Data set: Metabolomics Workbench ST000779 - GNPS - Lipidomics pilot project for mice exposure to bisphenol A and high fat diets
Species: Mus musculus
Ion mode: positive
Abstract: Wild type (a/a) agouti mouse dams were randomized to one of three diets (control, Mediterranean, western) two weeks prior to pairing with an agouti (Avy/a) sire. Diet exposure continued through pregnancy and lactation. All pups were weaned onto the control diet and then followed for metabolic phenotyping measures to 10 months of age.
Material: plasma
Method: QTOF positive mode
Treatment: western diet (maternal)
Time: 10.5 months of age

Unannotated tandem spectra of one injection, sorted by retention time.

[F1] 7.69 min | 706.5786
311.3052	2
323.3328	3
527.5054	3
545.5018	3
565.5576	23
590.5693	6
590.5895	3
601.5215	100
601.5706	3
619.5007	11
619.5337	23
697.3301	4
697.3677	26
697.6401	3
697.6639	4
699.4670	3

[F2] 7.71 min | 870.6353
184.0734	16
652.6007	11
776.5952	16
811.5641	6
812.6124	6
835.6694	29
866.6653	100
870.6381	40

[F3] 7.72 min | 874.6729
184.0737	20
652.6021	8
687.5751	4
776.5938	8
808.5956	2
811.5598	16
812.6155	13
816.6507	13
835.6683	21
836.6733	2
866.6627	73
870.6392	63
874.6708	100

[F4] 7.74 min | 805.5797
184.0740	39
385.2752	9
386.2791	10
420.3264	5
421.3277	5
622.4899	2
664.5762	5
762.5435	3
790.6352	100

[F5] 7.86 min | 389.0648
116.9688	13
134.9786	2
195.0367	100
329.0079	2
371.0559	25
389.0664	7

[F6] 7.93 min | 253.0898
59.0637	42
116.9683	38
134.9784	3
152.9888	2
195.0360	100
253.0890	6

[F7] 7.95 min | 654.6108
59.0639	25
60.0657	2
239.2353	3
264.2679	2
267.2725	2
313.2749	36
314.2773	2
339.2906	30
341.3065	7
381.2965	2
551.5080	6
577.5173	100
577.5846	5
595.5329	42
635.6295	3
636.6266	5
651.5162	3
652.5572	2

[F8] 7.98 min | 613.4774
313.2751	25
314.2783	25
339.2906	25
340.2943	30
369.3542	3
576.5719	2
577.5199	4
578.5235	100
596.5339	8

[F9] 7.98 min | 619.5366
313.2746	21
314.2776	22
339.2901	21
340.2938	25
577.5223	3
578.5237	100
613.4611	5
613.5612	11
617.5742	2

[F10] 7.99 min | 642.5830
313.2762	2
314.2800	3
339.2915	4
340.2948	4
571.1949	2
578.5245	25
578.5752	3
613.5690	2
619.5181	100
619.6083	3
633.4847	29
642.5814	67

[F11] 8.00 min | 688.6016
313.2725	12
339.2878	56
341.3035	21
357.0635	5
387.3099	13
389.3044	21
578.5296	22
578.5988	7
579.5366	13
613.5604	6
619.5181	82
627.5292	8
633.4863	25
642.5835	100
653.5331	7
653.5694	55
662.4225	7
662.5803	9
671.4419	6
671.5016	13
671.5586	82
688.5933	84

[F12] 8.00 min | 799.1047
217.0178	45
339.2892	3
393.0355	3
411.0477	91
579.5355	100
587.0588	11
605.0748	40
618.6149	4
619.5089	3
633.4658	2
634.4834	5
642.5820	7
653.5702	7
671.5626	5
688.2036	3
688.5468	3
688.5958	6
694.5554	53
694.6247	4
780.6777	8
781.0869	7
799.1040	19

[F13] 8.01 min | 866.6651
184.0730	14
640.6011	23
764.5935	39
823.6687	100
866.6663	100

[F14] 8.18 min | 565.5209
195.0355	18
268.9493	2
310.9975	3
329.0076	10
353.0447	2
371.0546	71
565.5201	100

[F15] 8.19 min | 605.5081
217.0175	30
299.2585	3
327.2916	2
341.3060	3
371.0551	5
411.0472	26
429.0439	2
565.5204	78
587.0577	4
600.5593	3
605.5144	100

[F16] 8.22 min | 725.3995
341.3071	5
351.3655	4
357.2027	9
448.9941	4
605.5192	5
605.5480	3
621.0389	4
622.6178	10
640.6269	18
665.0068	12
688.5422	4
688.6232	100
725.3973	65

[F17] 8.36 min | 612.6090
313.2761	13
341.3062	16
579.5369	100

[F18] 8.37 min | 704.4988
619.5282	85
632.6331	5
670.6132	100
704.5010	24

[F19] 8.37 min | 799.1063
217.0185	54
264.2706	11
393.0389	3
411.0480	100
587.0564	6
605.0768	30
614.6241	6
619.5283	11
632.6349	4
670.6125	10
794.6893	78
799.1056	12

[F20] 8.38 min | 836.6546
184.0739	11
239.0010	2
264.2703	3
614.6226	2
632.6343	6
671.6323	8
695.6335	13
794.6885	14
812.6181	39
836.6484	100

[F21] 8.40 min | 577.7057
195.0360	40
268.9492	5
310.9983	8
329.0093	19
353.0447	6
371.0548	100
565.0811	6

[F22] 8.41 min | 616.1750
217.0186	5
264.2704	3
313.2738	6
314.2786	7
341.3065	6
342.3099	9
343.3111	3
411.0459	5
557.1641	3
579.5352	32
580.5389	100
581.5420	77
604.5667	2
604.6028	4
616.1779	27

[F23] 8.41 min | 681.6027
59.0638	6
264.2670	2
267.2682	5
313.2750	2
314.2819	3
341.3056	17
342.3078	5
382.3008	2
397.3290	2
415.3429	4
557.1559	6
576.5148	3
579.5363	12
580.5394	56
581.5421	48
615.5684	2
616.1772	21
637.6348	28
655.4767	2
655.6414	100
664.4577	2
681.6036	89

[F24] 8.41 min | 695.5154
295.1945	6
313.2054	5
323.2268	10
341.2366	7
341.3065	5
351.2208	1
369.2298	1
379.2498	2
579.4653	1
579.5378	2
580.5400	20
581.5424	7
616.1785	3
619.5305	1
635.4929	35
637.6365	3
655.5920	2
655.6366	12
681.5421	2
681.6024	23
681.6660	5
695.5144	100

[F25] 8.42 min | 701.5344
295.1946	3
313.2077	7
314.2097	3
323.2259	5
324.2267	2
341.2354	9
342.2401	5
369.2329	2
580.5383	7
581.5494	8
619.5276	100
635.4922	19
636.4962	25
641.5075	7
681.5966	5
695.5144	41
696.5153	63
696.6516	15
701.5309	57

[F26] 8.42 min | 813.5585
184.0736	22
217.0182	49
616.1768	15
619.5269	62
669.6188	3
672.6414	3
701.5302	3
795.6917	3
810.2085	9
810.6035	100
813.5590	77

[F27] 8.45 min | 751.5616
282.2808	1
383.2195	8
605.5467	1
636.6279	4
644.5953	18
654.5757	1
654.6395	22
749.1915	1
751.5654	100

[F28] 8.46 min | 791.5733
184.0733	17
195.0355	17
654.6448	2
698.4817	3
751.5668	35
758.2252	3
758.5682	100
791.5646	4

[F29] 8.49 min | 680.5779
339.2896	8
367.3221	8
369.3506	3
383.3173	11
407.3162	15
575.5040	12
631.5657	16
645.5435	100
649.5551	3
649.5775	2
666.4321	2
666.4752	2
666.6044	16
680.5872	36

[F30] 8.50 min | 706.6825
59.0636	9
339.2906	6
367.3219	7
369.3517	5
370.3611	7
383.3142	25
407.3156	38
409.3297	9
435.3506	6
573.4920	10
575.5057	33
601.5205	7
621.5379	7
631.5643	19
645.5444	100
646.5431	4
663.4464	5
666.6030	10
680.5416	7
680.5846	71
680.6567	12
706.6816	53

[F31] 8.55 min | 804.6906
184.0735	4
621.4874	3
703.5710	7
739.5621	8
739.6346	5
744.5179	3
745.4761	2
763.2177	10
763.6321	100
804.6884	19

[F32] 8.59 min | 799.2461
217.0183	53
393.0373	3
411.0480	100
587.0566	16
605.0755	38
605.5504	21
781.0850	7
799.2507	7

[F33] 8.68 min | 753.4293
340.0049	2
379.3943	5
384.2235	2
385.2331	5
593.5528	7
632.6393	2
650.6477	5
690.6369	81
753.4297	100

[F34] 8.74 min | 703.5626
184.0723	1
317.2120	1
333.2043	1
334.2083	1
335.2197	7
341.3055	11
369.3536	6
607.5676	17
685.5593	1
687.5710	12
701.3463	1
703.5643	100

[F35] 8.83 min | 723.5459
323.2268	17
341.2369	12
341.3078	1
359.2499	1
379.2516	3
397.2660	2
578.5198	1
607.5040	1
607.5717	2
647.5684	1
650.5672	2
663.5261	38
665.6553	2
672.5424	2
672.6294	23
679.5908	6
683.6426	7
706.5057	2
714.5659	1
714.6266	2
714.6680	1
723.5470	100

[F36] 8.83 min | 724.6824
100.1131	14
323.2278	56
324.2303	14
341.2386	73
341.3129	3
342.2404	10
359.2500	7
369.3541	4
379.2572	9
397.2624	10
607.5714	4
647.5620	3
663.5258	100
664.5304	54
672.5448	3
672.6296	31
679.5889	8
683.6289	4
683.6666	6
706.5058	7
714.6144	5
724.6849	28

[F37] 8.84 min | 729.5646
341.2358	6
342.2412	4
357.2048	14
647.5600	41
663.5248	6
664.5330	9
665.5308	7
669.5397	3
723.5482	11
724.5509	21
724.6711	3
725.5485	100
725.6794	4
729.5750	46

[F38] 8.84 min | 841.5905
184.0735	24
217.0179	50
647.5593	85
664.5259	3
665.5305	3
723.5465	3
724.5544	4
725.5546	22
729.5767	21
758.5708	100
841.5862	49

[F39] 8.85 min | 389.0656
116.9682	16
134.9784	5
152.9888	3
195.0359	100
329.0074	4
371.0547	27
389.0656	8

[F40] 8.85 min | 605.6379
149.0963	5
163.1127	5
165.0899	29
175.1101	3
177.0894	6
195.0359	100
201.1284	4
205.1217	8
217.0153	6
219.1344	3
233.1523	3
268.9482	3
329.0075	5
371.0541	20
389.0733	3
401.3448	5
411.0443	9
428.0169	4
429.2386	5
429.3198	6
429.3743	88
605.6338	3

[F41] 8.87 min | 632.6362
252.2692	4
264.2694	38
282.2802	6
368.3900	1
602.6238	2
610.5776	5
614.6254	10
630.6370	1
632.6312	100

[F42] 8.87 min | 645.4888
264.2690	6
341.3050	2
342.3096	8
343.3124	7
344.3139	4
608.5697	6
609.5728	14
610.5767	100
632.6328	20

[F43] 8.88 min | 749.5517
359.2196	9
383.3695	2
609.5654	2
610.5777	20
632.6364	5
648.5695	2
682.6746	2
712.6414	4
741.5093	4
741.5799	100
749.5463	20

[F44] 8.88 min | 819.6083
195.0354	84
359.2201	7
369.3548	2
370.3574	3
381.2015	3
607.5731	3
609.5729	3
610.5774	17
610.6112	2
632.6261	3
632.6465	4
632.6812	2
648.5571	3
712.6372	3
712.6546	2
741.5156	2
741.5790	100
749.5525	64
749.6228	47
761.5616	2
819.6080	16

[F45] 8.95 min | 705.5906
291.1145	3
347.1794	7
385.2303	2
441.2943	10
591.4005	4
647.4608	64
647.5605	100
705.5955	21

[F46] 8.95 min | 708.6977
59.0622	5
367.3336	3
369.3493	6
371.3568	3
387.3574	3
407.3176	9
409.3325	3
411.3485	5
579.3474	3
579.3756	3
591.4058	4
603.5312	7
603.5534	3
647.4604	54
647.5124	5
647.5618	98
648.5720	3
705.2202	4
705.4182	4
705.5153	100
705.5953	82
708.7015	38

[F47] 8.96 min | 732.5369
603.5356	2
647.4634	6
647.5612	100
648.5660	2
705.5161	10
705.5942	8
708.5190	5
708.5960	17
708.7023	10
732.5409	66

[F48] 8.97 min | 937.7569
647.4617	1
647.5608	26
655.4943	1
705.5147	1
705.5789	1
705.6088	1
708.5410	1
708.6015	1
708.7025	1
732.5414	20
902.7457	1
934.7900	1
937.7494	100

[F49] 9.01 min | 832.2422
221.0841	2
239.0947	1
281.0508	3
285.0100	1
299.0618	3
341.0180	1
355.0705	19
359.0296	1
415.0370	2
429.0895	3
489.0543	1
503.1089	3
577.1279	2
594.1709	1
621.5830	11
638.1601	1
649.5193	1
656.1707	3
773.5114	2
815.2181	1
829.6114	1
832.2422	100

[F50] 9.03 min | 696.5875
147.1165	2
161.1318	3
292.3004	3
293.2122	12
310.3113	4
311.2227	13
328.3210	2
339.2910	5
341.3073	4
369.3533	100
370.3560	4
397.3308	2
579.5369	4
580.5390	3
581.5433	40
660.6696	5
678.6775	38
679.5673	3
696.5927	79

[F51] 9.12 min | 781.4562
367.2245	6
587.0521	11
735.5706	100
781.4619	21

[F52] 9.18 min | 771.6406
59.0635	5
184.0742	1
325.2050	1
341.3059	1
342.3089	1
343.2197	1
369.3521	2
370.3531	1
402.2330	1
403.2384	1
689.5728	4
706.4718	1
711.5702	11
713.5745	3
730.4363	2
754.5176	1
754.6239	1
769.1469	1
771.6390	100

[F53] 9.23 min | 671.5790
341.3064	5
342.3093	4
369.3438	9
370.3409	5
635.5989	18
636.6020	100

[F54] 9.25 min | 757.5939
343.2257	2
369.3542	3
636.5953	2
675.5901	67
697.5814	4
706.5410	2
711.5696	100
716.4545	2
747.5208	3
747.6406	65
757.5917	52

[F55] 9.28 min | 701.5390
333.2101	3
341.3067	100
342.3150	2
369.3532	9
521.1442	2
581.5391	6
603.5275	3
656.1702	12
661.6086	2
661.6296	2
663.6229	2
681.6099	10
696.5950	10
698.1863	7
698.5549	4
698.6359	49

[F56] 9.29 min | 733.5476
315.1978	2
333.2057	2
341.3064	13
365.2106	9
369.3495	2
370.3558	2
521.1461	1
581.5424	2
603.5263	3
648.5642	2
656.1713	3
681.6036	2
683.5417	3
696.5978	3
698.6331	12
701.4775	2
701.5590	54
701.6083	52
731.2379	2
733.5582	100

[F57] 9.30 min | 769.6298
59.0626	5
369.2375	3
701.5521	7
701.5999	4
720.5851	2
733.5568	24
737.4571	2
737.5906	100
769.6264	100

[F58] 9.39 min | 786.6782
184.0728	27
689.6069	100
786.6755	32

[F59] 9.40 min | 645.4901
135.1203	1
149.1320	2
163.1480	2
177.1641	2
189.1600	3
195.0440	1
197.0806	41
203.1781	2
211.0929	1
231.1039	2
235.1342	2
237.1116	3
299.2797	2
303.1708	1
450.9940	1
461.4220	2
524.9714	2
563.3997	2
610.5870	3
613.4539	2
627.4700	5
645.4863	100

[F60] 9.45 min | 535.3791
151.0778	5
161.1343	4
177.1625	4
195.0345	6
197.0802	90
199.0789	4
203.1851	4
215.1803	4
217.1957	5
221.1193	3
231.1036	6
237.1131	7
259.0661	10
363.1783	5
435.2926	6
467.3167	84
467.4127	4
475.0761	10
475.3026	4
507.3885	4
517.3752	4
535.3778	100

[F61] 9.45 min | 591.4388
177.1634	3
181.0862	3
197.0811	52
237.1211	3
259.0707	4
307.1057	3
448.9970	11
453.2989	5
467.1995	4
467.3185	23
467.3476	4
467.4280	4
475.0858	6
475.2962	5
517.3671	4
530.9949	12
533.3505	3
535.3776	100
535.5157	4
535.5399	4
573.4355	4
591.4440	54

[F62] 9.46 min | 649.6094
197.0813	3
259.0642	2
264.2443	1
364.9076	1
413.2650	1
448.9954	4
455.0099	1
455.2784	1
467.3128	1
467.3299	1
475.2922	1
517.3718	1
530.9972	3
535.3806	11
591.1262	1
591.2484	1
591.3663	1
591.4443	10
591.4933	4
591.5617	1
591.5878	1
649.6115	100

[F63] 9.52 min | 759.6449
59.0632	4
184.0730	18
185.0762	3
264.2688	1
503.5026	1
699.4868	1
757.1733	1
757.2385	1
759.6380	100
